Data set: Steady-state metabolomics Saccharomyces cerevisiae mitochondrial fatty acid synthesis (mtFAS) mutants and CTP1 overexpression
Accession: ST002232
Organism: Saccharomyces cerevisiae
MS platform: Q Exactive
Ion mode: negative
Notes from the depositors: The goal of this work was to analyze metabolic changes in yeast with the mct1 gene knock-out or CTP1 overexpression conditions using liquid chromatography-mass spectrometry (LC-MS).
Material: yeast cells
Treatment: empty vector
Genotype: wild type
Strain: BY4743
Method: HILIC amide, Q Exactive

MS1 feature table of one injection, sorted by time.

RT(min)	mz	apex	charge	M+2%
11.60	98.025	3.7e6	-	-
11.60	256.023	3.7e6	-	-
11.61	495.195	7.0e6	-	-
11.62	184.002	1.4e7	-	-
11.62	174.089	5.4e6	-	-
11.62	347.087	6.2e6	1	8
11.62	297.061	3.8e6	1	-
11.66	267.963	5.4e6	-	-
11.66	281.108	5.2e6	-	-
11.66	113.025	4.2e6	1	-
11.68	119.035	5.7e6	-	-
11.70	251.097	5.6e6	1	-
11.71	214.049	4.1e6	-	-
11.72	96.960	1.4e7	-	-
11.73	142.975	9.3e6	1	8
11.73	352.945	8.0e6	1	-
11.73	139.976	4.3e6	-	-
11.73	450.922	4.2e6	-	-
11.74	254.968	3.8e6	-	-
11.76	232.083	5.6e6	-	-
11.78	160.062	1.1e7	1	-
11.78	172.062	3.9e6	1	-
11.78	142.051	2.0e7	-	-
11.78	190.072	1.0e7	-	-
11.78	220.083	9.3e6	-	-
11.78	119.035	8.1e6	1	-
11.78	202.072	7.4e6	-	-
11.78	154.051	7.1e6	1	-
11.78	280.104	6.4e6	-	-
11.79	321.130	7.7e6	1	-
11.79	526.824	3.7e6	-	-
11.80	428.847	6.6e6	-	-
11.81	233.087	6.0e6	1	-
11.81	330.870	2.3e7	1	24
11.81	263.097	8.6e6	1	5
11.82	316.854	6.2e6	-	-
11.83	403.556	6.3e6	1	-
11.83	116.929	6.4e6	-	-
11.84	406.772	9.0e6	1	-
11.84	504.749	6.0e6	-	-
11.85	133.015	8.6e6	1	-
11.85	115.004	6.3e6	1	-
11.85	175.061	6.6e6	1	-
11.85	175.036	6.1e6	1	-
11.85	278.981	4.8e6	1	-
11.85	438.092	4.1e6	1	-
11.86	232.893	1.8e7	-	-
11.86	406.066	1.1e7	1	5
11.86	439.076	5.1e6	1	-
11.87	196.885	5.3e6	-	-
11.89	79.957	5.9e6	-	-
11.90	239.077	3.7e6	-	-
11.91	482.674	1.3e7	1	-
11.92	79.957	6.2e6	-	-
11.95	79.957	7.3e6	-	-
12.05	263.097	4.7e6	1	-
12.06	97.961	7.8e6	-	-
12.07	259.839	3.6e6	-	-
12.08	97.960	8.4e6	-	-
12.09	79.957	1.2e7	-	-
12.11	544.683	1.2e7	-	-
12.11	97.960	9.7e6	-	-
12.13	408.759	1.1e7	-	-
12.13	580.641	1.1e7	-	-
12.14	716.565	4.6e6	-	-
12.14	678.608	8.5e6	-	-
12.15	484.672	7.8e6	-	-
12.15	270.839	2.0e7	-	-
12.15	194.937	6.9e6	-	-
12.16	392.756	3.8e6	-	-
12.16	618.598	5.4e6	-	-
12.16	680.606	4.9e6	-	-
12.17	310.793	1.4e7	-	-
12.17	582.638	6.9e6	-	-
12.18	97.960	9.2e6	-	-
12.18	272.837	4.0e6	-	-
12.20	644.648	5.3e6	-	-
12.20	508.723	4.1e6	-	-
12.21	776.577	1.5e7	-	-
12.21	912.500	5.2e6	-	-
12.21	914.498	3.9e6	-	-
12.21	79.957	1.8e7	-	-
12.21	778.574	9.3e6	-	-
12.21	481.979	5.0e6	1	15
12.22	370.803	8.9e6	-	-
12.22	233.883	4.8e6	-	-
12.23	97.961	1.1e7	-	-
12.23	347.060	7.2e6	1	-
12.24	196.923	1.7e7	-	-
12.24	97.960	1.2e7	-	-
12.24	176.917	9.5e6	-	-
12.24	195.927	3.8e6	-	-
12.25	579.947	4.6e6	-	-
12.25	715.870	3.9e6	1	40
12.27	607.078	7.8e6	-	-
12.28	445.027	6.2e6	-	-
12.30	294.083	1.3e7	1	-
12.30	392.050	5.5e6	1	-
12.30	174.938	4.2e6	-	-
12.31	171.007	4.0e6	-	-
12.31	113.025	4.1e6	-	-
12.31	298.070	3.7e6	-	-
12.31	700.971	3.6e6	1	14
12.32	438.092	1.7e7	1	-
12.33	132.031	4.7e6	1	-
12.34	216.909	7.7e6	-	-
12.35	603.004	8.5e6	1	10
12.35	236.056	4.7e6	-	-
12.36	179.056	1.2e7	1	-
12.36	146.046	3.8e6	-	-
12.37	439.075	3.8e6	-	-
12.38	154.063	4.7e6	-	-
12.39	232.893	5.3e6	-	-
12.41	333.059	9.0e6	-	-
12.42	216.919	6.6e6	-	-
12.43	272.000	9.8e6	-	-
12.45	662.102	1.4e7	-	-
12.45	439.086	1.2e7	-	-
12.45	232.902	9.7e6	-	-
12.46	638.031	1.1e7	1	6
12.46	782.061	9.2e6	1	-
12.46	214.892	4.7e6	-	-
12.46	562.036	4.1e6	-	-
12.47	330.879	6.1e6	-	-
12.47	334.851	4.1e6	-	-
12.48	158.926	1.0e7	-	-
12.49	352.861	5.8e6	-	-
12.50	194.947	2.2e7	-	-
12.50	450.839	4.2e6	-	-
12.50	134.048	2.2e7	1	-
12.50	314.905	1.5e7	-	-
12.50	318.876	5.3e6	-	-
12.51	336.887	8.9e6	-	-
12.51	113.025	8.5e6	-	-
12.52	205.035	6.1e6	-	-
12.53	356.990	6.2e6	-	-
12.53	78.961	3.8e6	-	-
12.54	574.035	1.4e7	-	-
12.54	178.973	1.0e7	-	-
12.54	387.134	6.0e6	1	-
12.54	78.960	5.9e6	-	-
12.55	536.079	6.1e6	1	-
12.55	678.020	5.0e6	1	-
12.55	498.123	4.6e6	1	-
12.55	166.975	2.0e7	-	-
12.55	232.083	1.6e7	-	-
12.55	520.105	1.1e7	-	-
12.55	601.158	6.3e6	-	-
12.55	693.994	4.0e6	1	-
12.56	318.059	1.0e7	1	-
12.56	383.131	9.8e6	1	-
12.56	131.035	5.9e6	-	-
12.56	202.072	1.0e7	1	5
12.56	280.104	1.0e7	1	-
12.56	460.084	8.7e6	1	-
12.56	251.097	8.1e6	1	-
12.56	681.257	6.1e6	1	11
12.56	168.991	5.6e6	-	-
12.56	362.107	5.2e6	1	-
12.56	378.098	4.7e6	1	-
12.57	190.072	4.3e6	-	-
12.57	154.051	4.2e6	-	-
12.57	89.025	1.5e7	1	-
12.57	160.062	1.1e7	-	-
12.57	141.017	1.1e7	1	-
12.57	113.025	9.5e6	-	-
12.57	119.035	5.1e6	-	-
12.57	337.089	3.6e6	-	-
12.58	220.083	1.9e7	-	-
12.58	376.102	1.5e7	1	-
12.58	482.149	7.2e6	-	-
12.58	71.014	6.5e6	-	-
12.58	85.030	6.2e6	-	-
12.58	519.052	6.1e6	-	-
12.58	322.114	1.3e7	1	-
12.58	70.030	1.2e7	1	-
12.58	101.025	8.9e6	-	-
12.58	422.128	7.4e6	-	-
12.58	130.051	7.1e6	1	-
12.59	580.043	4.3e6	-	-
12.60	322.044	1.7e7	-	-
12.60	125.025	3.7e6	1	-
12.62	275.125	6.7e6	1	-
12.62	161.046	5.3e6	-	-
12.64	401.016	4.8e6	1	-
12.66	289.033	1.3e7	1	3
12.67	128.036	2.4e7	-	-
12.71	196.895	9.3e6	-	-
12.72	178.885	1.1e7	-	-
12.73	604.070	1.6e7	1	7
12.77	357.000	6.1e6	-	-
12.77	96.960	2.0e7	-	-
12.77	168.991	4.3e6	1	-
12.78	519.052	2.1e7	1	-
12.78	378.981	1.9e7	1	-
12.78	199.001	8.5e6	1	2
12.78	173.009	6.8e6	1	-
12.78	87.009	5.7e6	-	-
12.78	541.034	6.4e6	1	-
12.78	129.020	5.4e6	-	-
